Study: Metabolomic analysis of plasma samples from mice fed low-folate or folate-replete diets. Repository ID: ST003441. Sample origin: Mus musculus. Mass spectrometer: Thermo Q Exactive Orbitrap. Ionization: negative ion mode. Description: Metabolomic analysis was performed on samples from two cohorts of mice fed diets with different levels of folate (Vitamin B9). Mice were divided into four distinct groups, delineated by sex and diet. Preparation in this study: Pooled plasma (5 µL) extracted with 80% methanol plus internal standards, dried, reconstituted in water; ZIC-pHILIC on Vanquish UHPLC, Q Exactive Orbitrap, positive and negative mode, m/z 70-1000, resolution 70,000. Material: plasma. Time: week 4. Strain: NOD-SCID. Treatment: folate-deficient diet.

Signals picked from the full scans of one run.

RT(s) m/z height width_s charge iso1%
439 294.905 2.1e4 17 - -
439 489.068 2.1e4 26 - -
440 167.058 2.2e5 387 - -
440 206.047 1.7e5 119 - -
440 312.012 8.4e4 62 - -
440 170.834 2.7e4 45 - -
440 165.077 2.2e4 10 - -
441 207.831 1.4e5 214 - -
441 173.057 1.3e5 12 - -
441 377.984 3.0e4 62 - -
441 387.999 1.9e4 13 - -
442 181.037 5.1e4 13 - -
442 253.118 3.2e4 11 - -
442 154.063 2.1e4 53 - -
442 304.068 2.0e4 10 - -
442 336.871 1.9e4 29 - -
443 404.939 1.2e5 11 1 18
443 326.962 1.1e5 11 - -
443 166.062 2.8e4 13 - -
443 140.011 2.5e4 137 - -
443 269.213 2.1e4 14 - -
443 203.057 1.9e4 13 - -
445 282.085 6.5e4 16 - -
445 300.040 6.2e4 67 - -
445 116.960 4.0e4 382 - -
445 314.888 2.1e4 19 - -
445 274.881 2.0e4 28 - -
445 364.085 1.9e4 10 - -
445 184.098 1.8e4 31 - -
446 284.025 2.4e4 40 - -
446 345.024 2.3e4 8 - -
446 482.917 2.1e4 7 - -
446 180.959 2.0e4 40 - -
447 299.914 2.6e4 98 - -
447 259.083 2.0e4 11 - -
448 288.022 1.0e5 11 - -
448 247.119 3.1e4 16 - -
448 261.135 2.3e4 13 - -
448 260.013 2.3e4 8 - -
448 219.168 2.2e4 26 - -
448 153.067 1.8e4 14 - -
448 298.094 1.8e4 5 - -
449 251.102 1.2e5 10 - -
449 870.119 4.5e4 6 - -
449 402.135 3.9e4 14 - -
449 294.036 2.7e4 8 - -
449 196.098 2.1e4 69 - -
451 257.116 7.3e4 10 - -
451 325.145 7.3e4 13 - -
451 154.049 4.5e4 11 - -
451 398.874 3.7e4 68 - -
453 136.041 2.2e4 35 - -
453 216.922 2.0e4 13 - -
454 249.008 9.1e4 13 - -
454 317.113 2.7e4 6 - -
454 159.030 2.5e4 26 - -
454 140.036 2.0e4 22 - -
455 240.088 2.0e4 37 - -
455 241.109 1.8e4 10 - -
457 187.109 1.4e5 13 - -
457 966.467 1.0e5 13 - -
457 966.132 3.4e4 11 - -
458 215.057 6.5e4 136 - -
458 966.355 6.4e4 24 3 155
458 269.115 3.9e4 14 - -
458 132.031 2.4e4 16 - -
458 327.110 2.1e4 12 - -
458 93.001 1.9e4 27 - -
459 308.014 8.7e4 18 - -
459 151.062 8.3e4 11 - -
459 287.125 8.2e4 13 - -
459 967.022 4.1e4 14 - -
459 333.013 3.5e4 8 - -
459 271.094 2.5e4 16 - -
460 966.912 7.2e4 17 - -
460 869.719 6.0e4 13 - -
460 258.015 5.2e4 16 - -
460 413.137 4.9e4 14 - -
460 869.518 3.1e4 27 2 155
460 153.031 2.0e4 7 - -
460 423.165 1.9e4 7 - -
461 432.010 1.4e5 14 1 24
461 401.183 9.7e4 17 - -
461 189.091 9.1e4 13 - -
461 414.000 9.1e4 14 1 22
461 369.111 7.0e4 17 - -
461 869.820 5.6e4 16 - -
461 243.088 5.5e4 65 - -
461 391.093 5.1e4 14 - -
461 119.050 3.9e4 17 - -
461 409.125 3.1e4 10 - -
461 336.022 2.9e4 16 - -
461 363.057 2.7e4 17 - -
461 431.107 2.7e4 8 - -
461 228.050 2.6e4 11 - -
461 172.071 2.5e4 19 - -
461 269.000 2.4e4 10 - -
461 280.027 2.0e4 8 - -
461 328.156 1.9e4 49 - -
461 217.120 1.9e4 10 - -
463 242.042 2.1e5 16 - -
463 966.800 1.2e5 14 - -
463 405.105 8.9e4 11 - -
463 218.023 8.2e4 13 - -
463 163.041 7.5e4 16 - -
463 399.098 6.1e4 11 - -
463 415.133 4.7e4 11 - -
463 442.037 4.4e4 13 - -
463 421.080 3.6e4 12 - -
463 348.006 3.0e4 19 - -
463 323.988 3.0e4 16 - -
463 94.984 2.9e4 14 - -
463 427.088 2.8e4 10 - -
463 311.114 2.8e4 143 - -
463 166.061 2.5e4 36 - -
463 521.945 2.5e4 11 - -
463 260.040 2.4e4 14 - -
463 302.929 2.3e4 36 - -
463 149.061 2.3e4 37 - -
463 371.135 2.2e4 7 - -
463 870.218 1.9e4 18 - -
464 168.078 1.5e5 14 - -
464 286.971 7.6e4 11 - -
464 966.244 5.9e4 17 - -
464 252.069 5.3e4 16 - -
464 403.178 4.7e4 10 - -
464 217.109 4.4e4 13 - -
464 180.075 3.3e4 10 - -
464 461.978 3.2e4 12 - -
464 285.975 2.7e4 10 - -
464 358.004 2.2e4 14 - -
464 268.043 2.2e4 7 - -
464 384.001 2.2e4 7 - -
464 181.064 2.1e4 6 - -
464 604.239 1.9e4 6 - -
464 236.025 1.8e4 8 - -
464 227.104 1.8e4 18 - -
465 212.076 1.8e5 16 - -
465 208.994 8.5e4 10 - -
465 119.035 6.7e4 11 - -
465 342.044 4.0e4 12 - -
465 155.002 2.9e4 20 - -
465 185.119 2.0e4 38 - -
465 483.960 1.9e4 12 - -
466 142.999 6.3e4 35 - -
466 869.619 4.7e4 26 2 75
466 360.124 4.3e4 31 - -
466 304.982 3.2e4 11 - -
466 182.071 3.0e4 11 - -
466 364.949 2.4e4 7 - -
466 244.083 2.3e4 54 - -
466 251.166 2.1e4 44 - -
466 243.045 2.0e4 11 - -
466 379.139 2.0e4 17 - -
466 207.997 2.0e4 7 - -
466 82.030 1.9e4 50 - -
466 401.121 1.8e4 7 - -
467 212.024 1.6e5 10 - -
467 200.174 2.5e4 97 - -
467 210.078 2.1e4 45 - -
467 198.078 2.0e4 24 - -
469 966.578 9.6e4 23 - -
469 88.041 3.5e4 25 - -
469 153.067 1.9e4 35 - -
470 324.073 1.4e5 12 1 19
470 254.016 4.7e4 63 - -
470 82.961 2.1e4 10 - -
470 253.020 2.0e4 11 - -
471 215.093 6.2e4 130 - -
471 229.072 5.2e4 163 - -
471 289.105 2.1e4 17 - -
471 164.072 1.9e4 44 - -
471 141.067 1.9e4 19 - -
471 285.135 1.9e4 39 - -
472 869.919 6.9e4 36 - -
472 219.052 4.5e4 13 - -
472 968.356 3.2e4 10 - -
472 159.078 2.5e4 13 - -
472 177.041 2.2e4 6 - -
473 967.022 4.0e4 8 - -
473 246.099 2.5e4 11 - -
475 216.100 4.3e4 16 - -
475 216.088 3.1e4 17 - -
476 283.069 2.6e4 8 - -
476 172.062 2.3e4 24 - -
476 203.869 2.2e4 8 - -
476 240.088 1.8e4 8 - -
477 101.025 1.1e5 18 - -
477 222.099 5.8e4 11 - -
477 94.978 3.1e4 16 - -
477 206.031 2.4e4 17 - -
477 83.014 2.3e4 16 - -
478 158.119 2.8e4 7 - -
478 167.014 2.6e4 11 - -
478 141.017 2.5e4 10 - -
478 246.982 2.5e4 10 - -
478 327.161 2.4e4 6 - -
478 170.102 1.8e4 24 - -
478 130.051 1.8e4 8 - -
479 77.970 3.2e4 312 - -
